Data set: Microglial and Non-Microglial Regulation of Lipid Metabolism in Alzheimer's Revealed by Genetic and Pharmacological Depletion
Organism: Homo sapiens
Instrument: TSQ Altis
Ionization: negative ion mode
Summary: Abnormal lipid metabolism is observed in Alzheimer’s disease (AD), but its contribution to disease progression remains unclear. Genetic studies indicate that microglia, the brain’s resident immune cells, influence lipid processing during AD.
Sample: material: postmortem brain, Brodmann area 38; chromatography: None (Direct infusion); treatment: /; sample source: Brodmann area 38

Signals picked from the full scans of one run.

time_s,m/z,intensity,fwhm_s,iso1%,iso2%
2,689.0,1.7e4,6,-,-
3,692.5,1.2e4,4,-,-
4,990.4,1.8e4,9,-,-
5,661.1,6.6e4,3,-,-
5,664.3,6.2e4,5,-,-
5,672.6,5.8e4,10,42,-
5,671.4,5.1e4,3,-,-
5,714.4,4.8e4,8,-,-
5,665.5,4.4e4,4,-,-
5,670.0,4.3e4,12,-,-
5,675.4,4.3e4,5,-,-
5,680.3,4.1e4,4,-,-
5,663.2,4.1e4,3,-,-
5,725.8,4.0e4,5,-,-
5,715.2,3.8e4,10,-,-
5,652.4,3.5e4,3,-,-
5,995.1,2.2e4,6,-,-
5,941.2,2.2e4,10,-,-
5,604.1,1.7e4,5,-,-
5,970.2,1.4e4,4,-,-
6,811.3,3.3e4,11,-,-
6,900.9,2.5e4,8,-,-
6,642.8,2.0e4,10,-,-
6,909.0,2.0e4,6,-,-
6,638.9,1.9e4,7,-,-
6,707.1,1.9e4,9,-,-
6,980.8,1.7e4,8,-,-
6,955.5,1.6e4,5,-,-
6,923.9,1.1e4,4,-,-
6,739.0,4.7e4,5,-,-
6,736.2,4.0e4,8,-,-
6,670.5,3.6e4,5,-,-
6,763.6,3.5e4,6,-,-
6,639.3,2.5e4,6,-,-
6,636.3,1.7e4,4,-,-
6,913.8,1.7e4,4,-,-
7,610.2,2.7e4,3,-,-
7,690.5,2.6e4,7,-,-
7,754.3,2.6e4,7,-,-
7,856.1,1.8e4,7,-,-
7,962.9,1.7e4,10,-,-
7,976.3,1.6e4,5,-,-
8,764.7,5.1e4,8,-,-
8,832.9,4.0e4,4,-,-
8,607.9,3.5e4,4,-,-
8,706.2,3.0e4,7,-,-
8,731.4,2.7e4,9,-,-
8,629.6,2.6e4,6,-,-
8,627.7,2.6e4,6,-,-
8,704.3,2.0e4,8,-,-
8,677.6,1.9e4,7,-,-
8,998.4,1.8e4,7,-,-
8,640.2,1.8e4,9,-,-
9,771.3,4.3e4,7,-,-
9,698.6,3.9e4,4,-,-
9,704.8,3.8e4,8,-,-
9,626.8,3.4e4,8,-,-
9,759.2,3.3e4,7,-,-
9,619.8,3.3e4,6,-,-
9,827.0,3.3e4,6,-,-
9,799.6,3.0e4,5,-,-
9,634.0,2.8e4,5,-,-
9,674.5,2.8e4,10,-,-
9,648.3,2.8e4,4,-,-
9,815.9,2.7e4,8,-,-
9,732.3,2.4e4,9,-,-
9,624.9,2.4e4,7,-,-
9,641.6,2.3e4,6,-,-
9,717.7,2.2e4,6,-,-
9,814.1,1.9e4,6,-,-
9,973.1,1.6e4,11,-,-
9,971.2,1.5e4,15,-,-
10,601.1,4.6e4,10,-,-
10,723.1,4.0e4,6,-,-
10,608.3,4.0e4,6,-,-
10,619.0,3.2e4,6,-,-
10,909.5,3.0e4,3,-,-
10,735.5,2.9e4,4,-,-
10,649.7,2.9e4,5,-,-
10,978.0,2.8e4,5,-,-
10,642.5,2.8e4,4,-,-
10,896.7,2.8e4,11,-,-
10,673.9,2.7e4,4,-,-
10,987.7,2.7e4,6,-,-
10,756.1,2.6e4,10,-,-
10,692.4,2.6e4,5,-,-
10,712.7,2.5e4,10,-,-
10,996.5,2.5e4,5,45,-
10,651.5,2.5e4,6,-,-
10,609.7,2.4e4,10,-,-
10,614.6,2.4e4,9,-,-
10,689.4,2.4e4,18,-,-
10,739.8,2.3e4,6,-,-
10,635.3,2.3e4,9,-,-
10,638.0,2.2e4,7,-,-
10,668.2,2.1e4,7,-,-
10,644.7,1.9e4,6,-,-
10,617.9,1.7e4,10,-,-
10,995.8,1.2e4,6,-,-
10,944.6,1.3e5,3,60,-
10,946.7,1.3e5,5,82,-
10,942.6,1.1e5,3,17,-
10,956.7,1.0e5,3,69,-
10,974.5,1.0e5,2,54,-
10,949.6,9.7e4,4,-,-
10,955.5,8.7e4,5,-,-
10,941.6,7.3e4,5,-,-
10,954.5,7.2e4,5,-,-
10,939.6,6.7e4,4,-,-
10,972.6,6.5e4,4,85,-
10,946.1,5.6e4,4,-,-
10,966.6,5.6e4,3,29,-
10,967.4,5.5e4,4,87,-
10,938.6,5.3e4,3,-,-
10,877.2,5.3e4,6,-,-
10,978.6,5.2e4,4,62,-
10,842.6,4.8e4,5,-,-
10,964.6,4.7e4,2,69,-
10,819.5,4.5e4,4,-,-
10,935.6,4.5e4,4,88,-
10,829.5,4.4e4,4,-,-
10,952.8,4.2e4,6,90,-
10,983.5,3.8e4,3,-,-
10,980.5,3.8e4,3,-,-
10,659.4,3.8e4,5,-,-
10,988.6,3.6e4,5,91,-
10,697.4,3.5e4,6,-,-
10,695.5,3.0e4,6,-,-
10,733.0,3.0e4,6,-,-
10,782.4,2.9e4,4,-,-
10,618.7,2.9e4,8,-,-
10,707.9,2.9e4,6,-,-
10,869.6,2.8e4,4,-,-
10,961.5,2.8e4,3,-,-
10,661.5,2.7e4,7,-,-
10,895.6,2.7e4,6,-,-
10,898.6,2.6e4,8,59,-
10,636.8,2.5e4,6,-,-
10,663.6,2.5e4,4,-,-
10,741.4,2.5e4,6,-,-
10,911.8,2.4e4,6,-,-
10,696.7,2.3e4,9,-,-
10,622.8,2.2e4,5,-,-
10,643.4,2.1e4,7,-,-
10,929.7,2.0e4,5,-,-
10,992.7,1.9e4,4,-,-
10,633.2,1.8e4,5,-,-
10,991.0,1.8e4,6,96,-
10,999.5,1.5e4,5,-,-
11,600.5,6.0e4,15,-,-
11,646.2,3.8e4,7,-,-
11,641.1,3.7e4,4,-,-
11,654.9,3.6e4,11,-,-
11,635.9,3.5e4,6,-,-
11,605.9,3.4e4,5,-,-
11,723.6,3.4e4,3,-,-
11,912.6,3.4e4,5,-,-
11,603.7,3.4e4,7,-,-
11,666.7,2.9e4,7,-,-
11,648.8,2.9e4,5,-,-
11,621.0,2.8e4,9,-,-
11,984.9,2.7e4,7,-,-
11,940.3,2.7e4,9,-,-
11,612.1,2.6e4,6,-,-
11,669.5,2.5e4,7,-,-
11,637.5,2.4e4,6,-,-
11,702.3,2.2e4,10,-,-
11,631.1,2.2e4,8,63,-
11,738.1,2.1e4,9,-,-
11,721.6,1.9e4,7,-,-
11,647.7,1.9e4,5,-,-
11,924.1,1.8e4,7,-,-
11,799.1,1.5e4,6,-,-
11,969.9,1.1e4,6,-,-
11,955.9,7.7e3,10,-,-
12,699.7,5.4e4,5,-,-
12,609.1,4.8e4,6,-,-
12,676.1,4.1e4,5,-,-
12,607.2,4.1e4,6,-,-
12,645.8,3.9e4,6,-,-
12,665.8,3.7e4,8,-,-
12,656.7,3.6e4,4,-,-
12,611.1,3.5e4,8,-,-
12,667.3,3.5e4,4,-,-
12,634.7,3.5e4,5,-,-
12,680.4,3.3e4,9,-,-
12,644.1,3.0e4,6,-,-
12,623.6,2.9e4,4,-,-
12,681.0,2.6e4,3,-,-
12,654.0,2.3e4,13,-,-
12,706.7,2.0e4,6,-,-
14,934.2,1.2e4,10,-,-
14,781.0,3.0e4,6,-,-
15,734.1,3.6e4,4,-,-
15,783.0,2.5e4,3,-,-
15,956.6,1.0e4,4,-,-
16,958.1,2.0e4,7,-,-
16,857.0,1.3e4,6,-,-
17,704.3,2.0e4,5,-,-
18,749.3,2.9e4,6,-,-
